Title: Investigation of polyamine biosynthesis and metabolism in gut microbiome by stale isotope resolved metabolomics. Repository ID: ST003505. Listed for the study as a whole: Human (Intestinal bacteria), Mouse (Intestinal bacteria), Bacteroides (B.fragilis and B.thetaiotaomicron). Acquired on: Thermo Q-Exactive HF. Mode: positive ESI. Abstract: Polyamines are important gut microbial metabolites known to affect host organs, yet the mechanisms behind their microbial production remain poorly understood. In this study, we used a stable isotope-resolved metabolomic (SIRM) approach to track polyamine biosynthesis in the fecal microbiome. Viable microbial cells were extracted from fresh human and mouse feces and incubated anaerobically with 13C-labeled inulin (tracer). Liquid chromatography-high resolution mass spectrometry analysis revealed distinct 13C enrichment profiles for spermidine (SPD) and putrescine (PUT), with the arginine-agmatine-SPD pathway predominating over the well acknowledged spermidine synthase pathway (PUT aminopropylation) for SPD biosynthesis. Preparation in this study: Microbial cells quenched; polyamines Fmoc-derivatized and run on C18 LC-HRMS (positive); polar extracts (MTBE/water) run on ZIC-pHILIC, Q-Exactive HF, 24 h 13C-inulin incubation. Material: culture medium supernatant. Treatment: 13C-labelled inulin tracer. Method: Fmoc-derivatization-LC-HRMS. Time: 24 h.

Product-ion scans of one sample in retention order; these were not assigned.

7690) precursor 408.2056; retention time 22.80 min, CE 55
HIGH, 33-100%:
60.155 62.843 70.676 126.661 197.726 338.604

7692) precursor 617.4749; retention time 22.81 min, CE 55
HIGH, 33-100%:
62.846 64.771 98.623 129.265 164.300 190.623 224.630 379.334 406.064 586.027

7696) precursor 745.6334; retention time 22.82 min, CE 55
HIGH, 33-100%:
297.062 401.845 413.406 508.115 579.794

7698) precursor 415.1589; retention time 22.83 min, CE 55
HIGH, 33-100%:
54.251 55.333 59.030 70.678 87.841 127.637 142.057

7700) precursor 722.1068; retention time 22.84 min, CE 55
HIGH, 33-100%:
53.002 132.889 279.274 416.037 540.016 552.829 656.586 666.337

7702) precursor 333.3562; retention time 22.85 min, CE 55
HIGH, 33-100%:
51.364 51.765 54.753 83.309 97.967 138.284

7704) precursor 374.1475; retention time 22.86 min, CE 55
HIGH, 33-100%:
50.875 59.348 60.373 69.445 79.699 89.800 95.721 119.133 184.162 338.520

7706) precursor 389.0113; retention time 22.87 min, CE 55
HIGH, 33-100%:
221.796 237.213 286.959 335.312 372.388

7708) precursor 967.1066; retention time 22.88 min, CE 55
HIGH, 33-100%:
157.180 213.123 490.985 648.549 811.970

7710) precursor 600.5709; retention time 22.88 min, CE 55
HIGH, 33-100%:
51.475 65.187 72.113 115.066 117.890 150.235 153.782 367.683

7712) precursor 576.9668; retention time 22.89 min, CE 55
HIGH, 33-100%:
51.322 144.471 230.157

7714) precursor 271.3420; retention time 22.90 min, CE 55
HIGH, 33-100%:
128.075 156.866 179.805 245.057

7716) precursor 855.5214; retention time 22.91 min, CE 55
HIGH, 33-100%:
107.886 192.881 203.037 247.779 330.984 527.926

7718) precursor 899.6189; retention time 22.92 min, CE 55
HIGH, 33-100%:
118.212 188.780 424.142

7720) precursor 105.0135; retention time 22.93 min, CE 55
HIGH, 33-100%:
52.006 53.050 94.833 98.016

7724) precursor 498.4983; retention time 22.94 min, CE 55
HIGH, 33-100%:
81.290 121.312 130.882 309.219 476.155

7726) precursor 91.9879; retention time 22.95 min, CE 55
HIGH, 33-100%:
52.128 70.944

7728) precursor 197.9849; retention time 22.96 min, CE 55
HIGH, 33-100%:
69.006 70.898 76.448 77.293 79.229 114.001 124.586 165.693

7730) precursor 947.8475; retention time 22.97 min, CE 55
HIGH, 33-100%:
71.675 73.233 92.081 133.636 202.856

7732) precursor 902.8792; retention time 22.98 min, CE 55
HIGH, 33-100%:
156.143 348.747 458.153 573.513 639.742 842.376

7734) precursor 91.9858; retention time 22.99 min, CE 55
HIGH, 33-100%:
61.889

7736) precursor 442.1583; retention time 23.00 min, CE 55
HIGH, 33-100%:
54.553 62.779 101.052 101.446 155.420 245.589 328.561

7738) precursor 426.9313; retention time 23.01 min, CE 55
HIGH, 33-100%:
52.717 59.885 61.158 63.149 70.216 81.714 87.434 91.939 107.483 108.410 117.478 144.624 154.550 159.303 175.846

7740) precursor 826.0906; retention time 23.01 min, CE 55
HIGH, 33-100%:
85.913 309.359 390.126 512.937 753.016

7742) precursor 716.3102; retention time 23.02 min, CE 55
HIGH, 33-100%:
67.817 83.355 91.677 133.174 321.164 604.609

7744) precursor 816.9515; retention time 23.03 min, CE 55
HIGH, 33-100%:
64.965 243.032 454.807 591.583

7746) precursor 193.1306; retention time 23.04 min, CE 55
HIGH, 33-100%:
70.313 78.899 82.170 110.716 146.908

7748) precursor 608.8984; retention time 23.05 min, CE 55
HIGH, 33-100%:
212.039 237.054 271.330 288.148 593.757

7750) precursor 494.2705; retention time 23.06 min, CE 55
HIGH, 33-100%:
51.898 53.295 97.464 105.017 110.393 143.471 251.030 276.641

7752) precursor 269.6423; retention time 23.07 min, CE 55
HIGH, 33-100%:
75.052 79.044 134.935 165.991

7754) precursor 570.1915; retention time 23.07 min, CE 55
HIGH, 33-100%:
51.176 51.628 65.884 72.341 73.169 93.259 100.043 254.414 264.908

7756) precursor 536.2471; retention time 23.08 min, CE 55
HIGH, 33-100%:
205.920 257.803 344.005 447.811 488.393

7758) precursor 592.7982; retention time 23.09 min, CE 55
HIGH, 33-100%:
51.666 52.695 52.778 53.862 67.124 80.861 146.488 152.690 166.590 327.087 368.227

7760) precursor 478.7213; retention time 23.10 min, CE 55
HIGH, 33-100%:
351.365 400.998 415.045 446.865 473.518

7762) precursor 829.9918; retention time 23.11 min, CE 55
HIGH, 33-100%:
60.021 65.481 79.272 84.827 103.825 129.399 207.932 298.909

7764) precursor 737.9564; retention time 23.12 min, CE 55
HIGH, 33-100%:
81.908 136.170 163.840 183.840 186.795 225.030 248.834 644.912

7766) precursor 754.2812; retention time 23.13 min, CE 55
HIGH, 33-100%:
190.059 222.954 301.273 317.353

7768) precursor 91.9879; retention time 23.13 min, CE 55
HIGH, 33-100%:
50.976 56.021 59.035 63.054 63.058 66.043 82.984 87.101

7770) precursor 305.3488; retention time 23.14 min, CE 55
HIGH, 33-100%:
71.990 101.951 152.177 235.991

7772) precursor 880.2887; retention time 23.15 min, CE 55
HIGH, 33-100%:
332.908 448.272 624.352 746.435

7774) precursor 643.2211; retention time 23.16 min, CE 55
HIGH, 33-100%:
52.691 52.868 54.782 59.806 60.766 63.548 69.230 77.027 151.350 204.656 384.261

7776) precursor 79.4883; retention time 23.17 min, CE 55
HIGH, 33-100%:
56.065

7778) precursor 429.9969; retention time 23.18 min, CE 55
HIGH, 33-100%:
78.184 86.084 131.906 151.487 158.800 183.278 252.375 259.669

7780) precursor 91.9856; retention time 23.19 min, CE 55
HIGH, 33-100%:
51.499 53.601 81.323

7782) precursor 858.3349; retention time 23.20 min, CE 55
HIGH, 33-100%:
108.144 155.900 160.010 315.760 542.334 690.354

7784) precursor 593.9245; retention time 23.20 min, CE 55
HIGH, 33-100%:
149.046 277.012 453.980 586.566

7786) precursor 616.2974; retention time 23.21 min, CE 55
HIGH, 33-100%:
95.007 98.056 120.880 231.982

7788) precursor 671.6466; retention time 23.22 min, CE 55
HIGH, 33-100%:
66.977 69.999 70.952 222.015 280.800 306.305 494.959

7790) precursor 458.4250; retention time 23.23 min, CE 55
HIGH, 33-100%:
81.012 85.969 86.076 103.904 370.071

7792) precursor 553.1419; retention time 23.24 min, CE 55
HIGH, 33-100%:
62.051 95.867 143.110 168.193 189.853 312.153 322.654

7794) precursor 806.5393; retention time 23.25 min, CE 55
HIGH, 33-100%:
62.941 77.948 119.981 194.210 275.110 512.260

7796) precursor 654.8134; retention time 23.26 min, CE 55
HIGH, 33-100%:
155.117 261.712 414.356 644.055

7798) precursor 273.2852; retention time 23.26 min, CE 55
HIGH, 33-100%:
52.960 55.001 57.665 76.466 91.505 110.441 121.612

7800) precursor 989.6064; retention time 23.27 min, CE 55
HIGH, 33-100%:
81.476 112.152 182.702 185.949 187.257

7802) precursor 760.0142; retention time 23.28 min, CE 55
HIGH, 33-100%:
151.101 208.211 208.839 265.313 281.998 308.175 319.051 587.296

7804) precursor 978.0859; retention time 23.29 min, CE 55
HIGH, 33-100%:
122.107 193.025 292.877 958.623

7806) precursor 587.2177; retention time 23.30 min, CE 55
HIGH, 33-100%:
51.615 55.234 115.840

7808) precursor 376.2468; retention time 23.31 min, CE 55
HIGH, 33-100%:
50.412 61.517 223.277 314.088

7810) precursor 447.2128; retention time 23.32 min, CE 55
HIGH, 33-100%:
55.356 59.907 66.107 120.131 146.725

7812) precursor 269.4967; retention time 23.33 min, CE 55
HIGH, 33-100%:
56.480 60.507 66.818 70.826 77.526 79.585 82.719 92.856 95.387 117.819 131.398 167.619

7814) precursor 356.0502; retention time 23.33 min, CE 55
HIGH, 33-100%:
54.314 85.435 93.838 97.238 110.164 153.022 271.674 340.103

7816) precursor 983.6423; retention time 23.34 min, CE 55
HIGH, 33-100%:
105.934 176.111 188.019 191.229 228.273 390.725 539.586 539.667 742.352

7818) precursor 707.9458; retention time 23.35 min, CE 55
HIGH, 33-100%:
65.026 80.088 89.985 135.993 145.823
